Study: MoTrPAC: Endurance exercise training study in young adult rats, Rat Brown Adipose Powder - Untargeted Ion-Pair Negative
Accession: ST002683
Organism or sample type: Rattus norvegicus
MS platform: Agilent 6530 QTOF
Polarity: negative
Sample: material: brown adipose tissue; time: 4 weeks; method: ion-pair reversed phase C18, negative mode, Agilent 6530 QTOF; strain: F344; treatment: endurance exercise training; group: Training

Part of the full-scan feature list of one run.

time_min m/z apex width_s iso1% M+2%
1.79 476.057 2.4e3 9 - -
1.79 628.027 2.3e3 11 - -
1.79 484.091 2.3e3 8 - -
1.81 319.077 1.1e4 8 19 -
1.81 406.010 6.5e3 9 - -
1.81 477.066 6.2e3 7 - -
1.81 328.107 6.1e3 9 28 -
1.81 488.012 5.6e3 10 - -
1.81 233.022 5.4e3 9 - -
1.81 481.993 4.1e3 17 - -
1.81 295.041 3.9e3 8 - -
1.81 645.997 3.4e3 11 - -
1.81 495.038 3.1e3 8 - -
1.81 577.041 2.9e3 7 - -
1.81 483.083 2.8e3 7 - -
1.81 566.095 2.7e3 6 - -
1.81 653.024 2.6e3 8 - -
1.81 430.025 2.5e3 5 - -
1.81 393.049 2.5e3 10 - -
1.81 287.963 2.1e3 8 - -
1.82 470.039 7.3e3 12 21 -
1.82 324.006 6.6e3 9 - -
1.82 563.997 4.8e3 11 - -
1.82 464.021 4.6e3 9 - -
1.82 286.105 4.1e3 8 - -
1.82 394.053 3.8e3 9 - -
1.82 647.996 2.4e3 12 - -
1.84 552.043 4.0e3 11 51 -
1.84 570.014 4.0e3 10 58 52
1.84 646.004 3.4e3 7 - -
1.84 512.027 2.5e3 11 - -
1.84 368.154 2.3e3 29 - -
1.84 728.002 2.2e3 11 - -
1.84 605.980 2.1e3 7 - -
1.84 588.008 2.1e3 9 - -
1.86 61.989 3.7e3 30 - -
1.86 546.025 3.2e3 14 - -
1.86 483.988 3.1e3 26 50 -
1.86 206.010 3.0e3 23 - -
1.86 412.935 2.4e3 40 - -
1.86 116.972 2.3e3 20 - -
1.86 506.007 2.3e3 10 - -
1.87 955.973 6.5e3 4 - -
1.87 119.036 3.5e3 7 - -
1.89 1051.947 1.1e4 4 30 -
1.89 1035.938 4.2e3 4 - -
1.89 1155.977 4.0e3 5 - -
1.89 560.983 2.1e3 14 - -
1.91 574.947 4.6e3 8 43 -
1.91 422.999 4.2e3 17 29 -
1.91 300.010 2.6e3 22 - -
1.92 143.992 5.5e3 24 - -
1.92 434.952 5.2e3 18 - -
1.92 640.969 3.7e3 15 - -
1.92 496.957 3.1e3 9 - -
1.92 374.927 2.9e3 19 - -
1.92 552.886 2.8e3 15 - -
1.92 550.891 2.8e3 16 - -
1.92 231.979 2.1e3 18 - -
1.94 316.979 9.1e3 31 18 -
1.94 464.015 3.2e3 14 - -
1.94 436.944 2.6e3 13 - -
1.94 518.947 2.4e3 11 - -
1.94 596.960 2.3e3 14 - -
1.94 539.999 2.2e3 22 - -
1.94 370.922 2.2e3 16 - -
1.94 364.000 2.1e3 21 - -
1.96 516.955 5.2e3 17 - -
1.96 580.982 4.2e3 15 - -
1.96 340.995 3.3e3 18 - -
1.96 557.973 3.1e3 16 - -
1.96 614.928 3.0e3 16 - -
1.96 616.925 2.9e3 18 - -
1.96 450.923 2.8e3 14 - -
1.96 399.984 2.4e3 17 - -
1.96 219.978 2.1e3 14 - -
1.97 562.987 4.8e3 17 - -
1.97 576.943 4.0e3 18 - -
1.97 210.923 2.5e3 22 - -
1.97 738.954 2.4e3 12 - -
1.97 634.889 2.2e3 13 - -
1.97 532.976 2.2e3 10 - -
1.97 644.987 2.1e3 16 - -
1.97 446.003 2.1e3 25 - -
1.99 539.000 8.3e3 17 - -
1.99 720.975 3.9e3 17 - -
1.99 334.975 3.6e3 16 - -
1.99 650.934 3.0e3 19 - -
1.99 469.031 2.5e3 27 - -
1.99 475.972 2.4e3 18 - -
1.99 550.951 2.1e3 18 - -
2.01 456.997 9.9e3 18 17 -
2.01 375.019 6.9e3 7 - -
2.01 482.983 6.0e3 21 - -
2.01 498.982 5.4e3 16 - -
2.01 558.968 5.0e3 19 54 -
2.01 387.028 4.7e3 26 - -
2.01 478.991 3.9e3 19 - -
2.01 146.966 3.9e3 34 - -
2.01 627.019 3.3e3 16 - -
2.01 505.000 3.3e3 20 - -
2.01 560.990 2.8e3 8 - -
2.01 452.920 2.7e3 14 - -
2.01 658.946 2.6e3 19 - -
2.01 518.952 2.5e3 20 - -
2.01 674.941 2.5e3 16 - -
2.01 654.956 2.4e3 9 - -
2.01 451.017 2.3e3 5 - -
2.01 403.016 2.2e3 9 - -
2.02 392.966 9.1e3 19 17 -
2.02 621.001 5.2e3 16 - -
2.02 400.980 4.8e3 23 - -
2.02 332.975 4.7e3 10 - -
2.02 296.901 3.5e3 19 - -
2.02 494.939 2.9e3 20 - -
2.02 703.002 2.8e3 16 - -
2.02 436.948 2.4e3 22 - -
2.02 554.985 2.3e3 9 - -
2.02 680.961 2.3e3 16 - -
2.02 577.943 2.3e3 20 - -
2.02 554.877 2.2e3 11 - -
2.02 314.873 2.1e3 14 - -
2.04 135.031 8.9e3 14 - -
2.04 416.976 5.6e3 17 31 -
2.04 510.936 4.5e3 16 - -
2.04 305.023 4.4e3 18 - -
2.04 592.938 3.8e3 16 - -
2.04 492.951 3.8e3 19 - -
2.04 632.958 3.5e3 17 - -
2.04 293.021 3.5e3 9 - -
2.04 378.904 2.9e3 6 - -
2.04 368.921 2.5e3 17 - -
2.04 270.943 2.5e3 18 - -
2.04 732.934 2.4e3 16 - -
2.04 614.984 2.4e3 18 - -
2.04 696.924 2.4e3 16 - -
2.04 352.947 2.3e3 20 - -
2.04 534.929 2.3e3 6 - -
2.04 662.983 2.2e3 17 - -
2.06 474.969 1.0e4 19 - -
2.06 397.004 7.8e3 10 - -
2.06 638.974 6.6e3 17 39 -
2.06 574.954 5.4e3 16 - -
2.06 414.976 5.2e3 12 - -
2.06 476.965 5.1e3 19 - -
2.06 250.972 4.7e3 12 - -
2.06 321.019 4.1e3 11 - -
2.06 656.953 3.9e3 22 - -
2.06 315.003 3.9e3 9 - -
2.06 490.965 3.6e3 8 - -
2.06 223.020 3.4e3 21 - -
2.06 714.960 3.0e3 17 - -
2.06 232.999 2.9e3 11 - -
2.06 514.953 2.3e3 16 - -
2.06 252.969 2.3e3 13 - -
2.06 408.963 2.3e3 10 - -
2.07 545.016 6.2e3 17 33 -
2.07 394.962 4.2e3 19 - -
2.07 532.927 3.9e3 20 - -
2.07 598.959 3.0e3 17 - -
2.07 410.943 2.5e3 29 - -
2.09 318.976 3.7e3 28 - -
2.12 420.058 7.4e3 9 24 -
2.12 442.040 4.5e3 6 - -
2.12 378.011 3.7e3 9 - -
2.12 360.038 3.6e3 8 - -
2.12 460.012 3.2e3 8 - -
2.12 438.031 2.8e3 8 - -
2.12 524.046 2.5e3 11 - -
2.14 344.072 2.7e3 7 - -
2.14 366.053 2.1e3 9 - -
2.16 262.070 6.9e3 11 - -
2.16 284.051 2.7e3 11 - -
2.16 358.025 2.1e3 11 - -
2.17 415.147 8.4e3 8 19 -
2.17 356.028 4.9e3 10 - -
2.17 354.083 4.7e3 10 - -
2.17 473.061 2.8e3 7 - -
2.17 509.105 2.7e3 9 - -
2.17 598.135 2.5e3 7 - -
2.17 548.153 2.3e3 7 - -
2.19 409.129 9.6e3 9 26 -
2.19 189.097 7.0e3 9 - -
2.19 339.163 6.0e3 8 - -
2.19 562.206 4.6e3 8 36 -
2.19 497.151 4.1e3 9 - -
2.19 392.152 3.8e3 7 - -
2.19 405.105 3.3e3 9 - -
2.19 342.173 2.8e3 4 - -
2.19 449.082 2.8e3 9 - -
2.19 611.171 2.8e3 9 - -
2.19 498.173 2.7e3 7 - -
2.19 683.264 2.6e3 5 - -
2.19 361.138 2.6e3 7 - -
2.19 179.056 2.5e3 10 - -
2.19 504.196 2.2e3 5 - -
2.19 507.157 2.1e3 6 - -
2.21 289.184 7.9e3 7 - -
2.21 486.221 7.8e3 7 - -
2.21 480.202 6.6e3 6 28 -
2.21 530.188 5.0e3 8 37 -
2.21 310.150 5.0e3 10 - -
2.21 427.101 4.9e3 8 - -
2.21 215.065 4.9e3 6 - -
2.21 429.097 3.1e3 10 - -
2.21 580.168 3.1e3 7 - -
2.21 492.240 3.1e3 6 - -
2.21 513.113 2.7e3 9 - -
2.21 442.261 2.6e3 5 - -
2.21 639.298 2.6e3 4 - -
2.21 633.278 2.4e3 5 - -
2.21 202.048 2.2e3 10 - -
2.21 520.154 2.2e3 6 - -
2.21 511.101 2.1e3 11 - -
2.22 491.132 7.1e3 9 - -
2.22 304.103 6.9e3 8 - -
2.22 568.224 4.1e3 8 - -
2.22 250.952 2.9e3 8 - -
2.22 398.062 2.6e3 12 - -
2.22 551.137 2.6e3 11 - -
2.22 448.191 2.4e3 6 - -
2.22 467.046 2.3e3 16 - -
2.22 469.136 2.3e3 5 - -
2.22 519.127 2.2e3 7 - -
2.22 310.122 2.2e3 5 - -
2.22 694.199 2.2e3 6 - -
2.24 451.164 2.7e3 6 - -
2.24 457.180 2.5e3 12 - -
2.24 573.135 2.4e3 9 - -
2.24 290.943 2.4e3 12 - -
2.24 380.091 2.4e3 10 - -
2.26 256.095 2.8e3 8 - -
2.27 236.003 4.2e3 14 - -
2.27 462.093 3.1e3 12 - -
2.27 424.138 2.5e3 10 - -
2.27 548.038 2.2e3 26 - -
2.29 326.988 2.8e3 13 - -
2.29 549.051 2.3e3 23 - -
2.29 516.955 2.2e3 4 - -
2.31 634.062 3.7e3 9 - -
2.31 616.090 3.3e3 7 - -
2.31 710.050 3.2e3 11 - -
2.31 540.105 2.9e3 22 - -
2.31 506.023 2.9e3 16 - -
2.31 305.025 2.8e3 7 - -
2.31 367.975 2.5e3 26 - -
2.31 443.000 2.4e3 5 - -
2.31 588.027 2.2e3 8 - -
2.32 376.098 8.0e3 25 - -
2.32 534.086 6.8e3 25 - -
2.32 458.102 5.1e3 25 - -
2.32 646.024 2.6e3 18 - -
2.32 453.087 2.4e3 11 - -
2.34 115.921 5.0e3 18 - -
2.34 368.077 3.3e3 15 - -
2.34 699.116 3.2e3 20 - -
2.34 611.176 3.2e3 10 - -
2.34 289.080 3.1e3 20 - -
2.34 371.082 2.8e3 24 - -
2.34 625.202 2.7e3 9 - -
2.34 610.077 2.7e3 20 - -
2.34 631.219 2.6e3 9 - -
2.34 687.162 2.4e3 20 - -
2.34 535.198 2.3e3 6 - -
2.36 306.052 1.1e4 11 15 -
2.36 100.934 6.0e3 15 - -
2.36 529.176 5.7e3 12 - -
2.36 676.233 5.0e3 10 - -
2.36 535.111 4.2e3 7 - -
2.36 682.255 3.7e3 8 - -
2.36 625.131 3.1e3 12 49 -
2.36 705.136 3.1e3 20 - -
2.36 429.103 2.8e3 6 - -
2.36 701.111 2.4e3 9 - -
2.36 487.089 2.2e3 8 - -
2.36 643.174 2.2e3 10 - -
2.37 136.108 8.8e3 8 - -
2.37 423.084 8.8e3 8 - -
2.37 541.130 8.0e3 12 36 -
2.37 612.203 8.0e3 8 32 45
2.37 600.250 7.8e3 9 - -
2.37 454.216 7.6e3 6 - -
2.37 215.065 7.6e3 9 - -
2.37 218.111 6.7e3 11 - -
2.37 465.146 6.2e3 10 - -
2.37 747.307 4.9e3 8 - -
2.37 694.207 4.7e3 8 - -
2.37 277.085 4.4e3 8 - -
2.37 688.186 3.7e3 7 - -
2.37 517.139 3.6e3 11 - -
2.37 606.274 3.4e3 8 - -
2.37 402.159 3.3e3 11 - -
2.37 606.181 3.3e3 7 - -
2.37 538.217 3.2e3 6 - -
2.37 747.209 2.8e3 6 - -
2.37 456.214 2.8e3 5 - -
2.37 677.254 2.6e3 6 - -
2.37 776.209 2.6e3 10 - -
2.37 702.293 2.4e3 6 - -
2.37 645.163 2.2e3 6 - -
2.37 752.217 2.2e3 7 - -
2.37 759.351 2.2e3 4 - -
2.39 583.300 1.1e4 6 32 -
2.39 530.199 9.8e3 7 24 42
2.39 448.195 9.1e3 6 28 43
2.39 594.230 9.0e3 9 41 -
2.39 595.339 7.8e3 6 - -
2.39 665.304 7.6e3 7 31 -
2.39 417.066 7.4e3 9 - -
2.39 671.323 7.2e3 8 - -
2.39 536.219 7.1e3 8 - -
2.39 607.293 7.1e3 6 - -
2.39 371.188 6.8e3 9 - -
2.39 524.265 6.7e3 8 - -
2.39 601.271 6.2e3 6 54 44
2.39 383.143 6.1e3 8 - -
2.39 683.276 5.9e3 6 - -
2.39 736.377 5.5e3 6 - -
2.39 576.161 5.4e3 8 - -
2.39 742.396 5.3e3 6 - -
2.39 588.116 5.2e3 7 46 -
2.39 689.297 4.7e3 6 - -
2.39 618.223 4.7e3 9 37 55
2.39 754.348 4.5e3 6 - -
2.39 594.134 4.5e3 7 - -
2.39 453.195 4.4e3 9 - -
2.39 517.041 4.2e3 10 - -
2.39 435.038 4.2e3 8 - -
2.39 288.181 4.1e3 6 - -
2.39 547.150 3.9e3 11 - -
2.39 561.171 3.9e3 8 - -
2.39 760.369 3.6e3 4 - -
2.39 295.204 3.5e3 6 - -
2.39 677.343 3.4e3 6 - -
2.39 609.290 3.4e3 4 - -
2.39 748.415 3.4e3 4 - -
2.39 394.072 3.2e3 11 - -
2.39 741.193 3.0e3 6 - -
2.39 567.189 2.9e3 6 - -
2.39 818.381 2.9e3 6 - -
2.39 836.352 2.8e3 6 - -
2.39 448.280 2.8e3 5 - -
2.39 312.070 2.7e3 13 - -
2.39 563.166 2.7e3 5 - -
2.39 432.030 2.7e3 7 - -
2.39 700.227 2.6e3 9 - -
2.39 670.216 2.5e3 9 - -
2.39 441.257 2.5e3 5 - -
2.39 729.238 2.4e3 6 - -
2.39 842.372 2.4e3 5 - -
2.39 467.142 2.4e3 18 - -
2.39 841.264 2.4e3 5 - -
2.39 385.141 2.3e3 7 - -
2.39 441.056 2.3e3 6 - -
2.39 690.185 2.2e3 5 - -
2.39 519.037 2.2e3 12 - -
2.39 460.236 2.2e3 4 - -
2.39 555.234 2.2e3 6 - -
2.39 279.039 2.1e3 12 - -
2.41 377.123 1.1e4 8 23 41
2.41 523.157 9.9e3 12 28 -
2.41 388.052 8.9e3 23 - -
2.41 570.142 5.1e3 8 - -
2.41 617.114 4.7e3 13 33 48
2.41 549.216 3.9e3 8 - -
2.41 765.278 3.9e3 6 - -
2.41 753.329 3.8e3 6 - -
2.41 588.211 3.7e3 7 - -
2.41 430.078 3.6e3 11 - -
2.41 599.141 3.5e3 12 59 -
2.41 303.044 3.5e3 8 - -
2.41 534.214 3.3e3 6 - -
2.41 723.220 3.0e3 6 - -
2.41 685.274 2.8e3 5 - -
2.41 771.299 2.8e3 7 - -
2.41 770.189 2.7e3 8 - -
2.41 670.118 2.7e3 7 - -
2.41 759.257 2.5e3 7 - -
2.41 613.312 2.3e3 6 - -
2.41 457.125 2.3e3 8 - -
2.41 528.193 2.2e3 7 - -
2.41 537.107 2.2e3 20 - -
2.41 379.172 2.2e3 5 - -
2.41 714.246 2.2e3 5 - -
2.42 294.095 1.1e4 22 - -
2.42 270.005 6.9e3 9 - -
2.42 464.038 4.2e3 22 - -
2.42 308.046 4.2e3 11 - -
2.42 110.025 3.9e3 13 - -
2.42 390.049 3.9e3 25 - -
2.42 543.127 3.8e3 11 48 -
2.42 131.916 3.4e3 15 - -
2.42 303.943 3.3e3 14 - -
2.42 499.069 3.1e3 19 - -
2.42 696.204 3.0e3 7 - -
2.42 505.087 2.8e3 11 - -
2.42 384.147 2.8e3 15 - -
2.42 629.154 2.7e3 16 - -
2.42 847.285 2.6e3 6 - -
2.42 523.060 2.5e3 11 - -
